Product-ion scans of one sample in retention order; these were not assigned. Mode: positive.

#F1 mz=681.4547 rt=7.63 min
MZ: 681.455 678.491 133.085 181.086 89.060 195.100 267.121 147.100 185.117 135.082 143.105 211.093 209.077
Abundance: 999 110 92 63 59 56 55 53 45 44 43 42 41

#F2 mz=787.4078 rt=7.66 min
MZ: 787.407 89.062 133.086 163.078 119.052 721.378 115.077 207.107 485.126 143.105 195.103 437.223
Abundance: 999 38 36 20 19 18 17 16 15 14 14 13

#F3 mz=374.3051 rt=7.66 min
MZ: 374.302 164.042 165.048 300.069 166.050
Abundance: 999 102 66 57 55

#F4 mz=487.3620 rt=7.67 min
MZ: 487.362 485.116 123.042 267.114 125.097 157.016
Abundance: 999 302 51 41 41 38

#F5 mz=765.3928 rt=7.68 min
MZ: 765.393 133.088 119.054 177.113 89.061 181.089 763.405 191.126 123.042 763.474 295.154 147.045 143.106
Abundance: 999 26 17 16 16 16 15 15 13 12 12 11 10

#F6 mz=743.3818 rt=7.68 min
MZ: 743.379 133.086 89.061 123.043 163.076 147.048 187.112 191.127 295.157 137.057 299.056 85.067 87.047 189.096 159.105 194.119 197.072 207.126
Abundance: 999 44 28 25 22 22 14 13 13 13 12 11 11 10 10 9 9 9

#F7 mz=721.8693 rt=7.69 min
MZ: 721.868 718.444 147.047 718.794 133.086 207.104 177.111 163.079 119.051 89.059 374.303 159.102 141.056 144.076 261.109
Abundance: 999 49 43 39 34 27 24 24 23 23 20 15 13 13 13

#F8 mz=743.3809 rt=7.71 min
MZ: 743.380 89.061 133.087 311.143 129.096 123.042 147.047
Abundance: 999 31 27 21 21 16 16

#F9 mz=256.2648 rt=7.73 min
MZ: 256.265 88.077 102.092 116.108 95.088 130.124 144.136 158.151 172.173 123.121
Abundance: 999 132 65 60 29 27 26 25 24 23

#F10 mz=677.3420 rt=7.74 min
MZ: 677.341 674.098 674.432 674.767 133.087 675.438 675.094 145.068 119.052 89.067 251.131 87.046 73.029 209.112 115.078 330.167 451.301
Abundance: 999 84 69 59 42 25 23 18 16 15 14 14 12 12 11 11 11

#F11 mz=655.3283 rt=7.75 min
MZ: 655.331 133.088 89.061 237.112 653.406 101.059 177.112 187.136 207.104 229.092 129.090 177.093 119.051 431.256 363.180 489.300 143.105 181.087 199.095 255.121 159.105 329.160 295.119
Abundance: 999 52 36 21 20 20 19 18 17 17 15 15 14 14 14 13 12 12 12 12 12 12 12

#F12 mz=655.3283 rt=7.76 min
MZ: 655.329 133.086 83.086 85.066 147.044 299.061 445.776 367.176 211.092 653.366 200.118 101.060 173.116 279.120 207.100 157.124 192.125 281.138
Abundance: 999 22 20 18 16 16 16 16 14 14 14 14 13 13 13 12 12 12

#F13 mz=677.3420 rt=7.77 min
MZ: 677.343 674.431 674.092 674.763 675.098 177.113 133.086 675.429 659.417 89.058 147.047 675.339
Abundance: 999 164 131 96 66 45 36 36 35 32 26 24

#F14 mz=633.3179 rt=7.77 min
MZ: 633.315 89.060 630.401 630.064 631.395 630.754 631.086 133.083 181.084 329.155 277.109 163.076 630.452 193.084 147.102 307.122 611.392
Abundance: 999 48 47 32 30 29 29 27 23 19 18 17 16 16 15 15 15

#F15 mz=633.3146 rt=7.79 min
MZ: 633.315 630.731 133.086 89.058 143.109 630.407 631.076 630.060 177.115 235.125 178.106 165.091 373.136 85.067 312.147 123.045
Abundance: 999 48 45 45 38 37 32 29 28 27 25 21 21 21 19 19

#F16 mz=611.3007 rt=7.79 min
MZ: 611.302 309.138 295.155 137.060 133.086 209.083 609.351 237.112 609.311 221.115 89.062 249.110 195.102 211.091 271.149 608.892 115.075
Abundance: 999 44 43 42 35 35 33 32 31 29 28 27 25 24 22 21 21

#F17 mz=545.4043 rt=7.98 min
MZ: 545.403 163.075 251.125 543.314 355.174 223.095 119.087 195.102
Abundance: 999 24 21 17 16 15 14 14

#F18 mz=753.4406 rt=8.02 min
MZ: 753.440 750.991 750.498 641.310 751.489 209.080 481.277 143.108 295.156 441.213 283.119 323.148 535.331 177.091 144.077 519.261 133.089 251.126
Abundance: 999 69 60 27 27 24 22 21 20 20 19 19 18 18 18 17 15 15

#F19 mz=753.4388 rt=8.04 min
MZ: 753.439 750.989 750.493 751.502 442.214 519.259 237.107 195.104 103.074 231.057 341.159 471.227
Abundance: 999 144 136 71 30 29 26 20 19 17 17 17

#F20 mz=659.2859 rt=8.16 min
MZ: 659.286 656.434 181.080 295.155 237.105 211.088 255.115 123.039 137.058 235.094 529.245 655.942 207.096 367.177
Abundance: 999 55 52 49 45 42 39 37 36 34 33 32 31 31

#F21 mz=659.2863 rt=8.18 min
MZ: 659.287 211.092 255.121 163.074 223.094 237.105 137.054 253.100 189.093 331.176 193.103 197.070 203.108
Abundance: 999 46 46 42 40 38 35 35 32 31 30 30 30

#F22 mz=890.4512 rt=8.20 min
MZ: 890.450 123.043 89.060 207.101 295.156
Abundance: 999 38 36 35 30

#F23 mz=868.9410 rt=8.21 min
MZ: 868.942 553.257 251.134 133.087 163.075
Abundance: 999 37 35 31 30

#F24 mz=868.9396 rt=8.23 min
MZ: 868.940 133.087 553.256 119.054 159.103 233.121 89.062 653.421 207.106 181.085
Abundance: 999 41 34 22 21 20 19 17 17 16

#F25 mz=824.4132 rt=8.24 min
MZ: 824.410 133.085 251.126 207.103 179.068 89.058 235.125 163.077 166.092 119.052 73.028 147.048 131.072 325.159 335.144 137.057 211.098 313.167
Abundance: 999 98 41 33 30 25 23 22 22 21 21 20 20 19 18 17 17 17

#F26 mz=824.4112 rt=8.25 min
MZ: 824.410 133.083 177.111 123.038 347.188 166.085 271.109 413.213 381.191 711.323 822.418 147.047 208.109
Abundance: 999 29 29 23 21 20 18 16 15 14 14 13 13

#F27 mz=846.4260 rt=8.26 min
MZ: 846.427 133.086 369.194 233.116 123.042 235.130 207.101 237.109 311.146 251.125 163.077 89.061 166.090 459.225
Abundance: 999 42 34 30 26 26 25 25 24 22 22 21 20 19

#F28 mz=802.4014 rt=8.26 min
MZ: 802.400 133.086 207.105 255.114 119.050 800.515 237.105 123.042 309.164 211.089 184.074 195.101 235.128 189.093 283.113 177.109 90.063 800.840 367.167 251.131 197.076 89.058 339.145 134.088 179.063 788.648 129.091 179.029
Abundance: 999 40 29 25 24 23 22 22 22 20 19 19 19 18 18 18 17 16 16 16 16 16 15 15 14 14 14 14

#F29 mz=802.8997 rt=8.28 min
MZ: 802.899 133.087 177.112 89.062 237.110 801.375 119.051 367.173 443.217 255.115 425.219 800.849 147.044 123.044 267.117 441.203 397.174 323.147 191.032 800.502 221.113 311.143 144.074 209.079 238.113 296.155 80.950 415.205
Abundance: 999 60 27 27 24 20 18 18 18 18 17 17 16 16 15 15 14 13 13 12 12 12 12 12 12 12 11 11

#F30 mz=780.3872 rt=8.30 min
MZ: 780.385 133.086 177.112 89.058 197.078 147.048 163.078 252.129 235.125 165.055 223.095 279.121 325.128 383.203 401.169 115.075 209.074 311.140 123.041 144.077
Abundance: 999 36 20 20 19 17 16 16 13 13 13 12 12 12 11 11 11 10 10 10

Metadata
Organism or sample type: Diceros bicornis
MS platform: maXis
Preparation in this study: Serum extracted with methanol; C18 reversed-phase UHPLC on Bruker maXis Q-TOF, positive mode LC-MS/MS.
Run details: treatment: digested; material: serum; extract: methanol
Dataset: SD Zoo - Rhino serum - 2020
Tags: Rhino, serum metabolome
Accession: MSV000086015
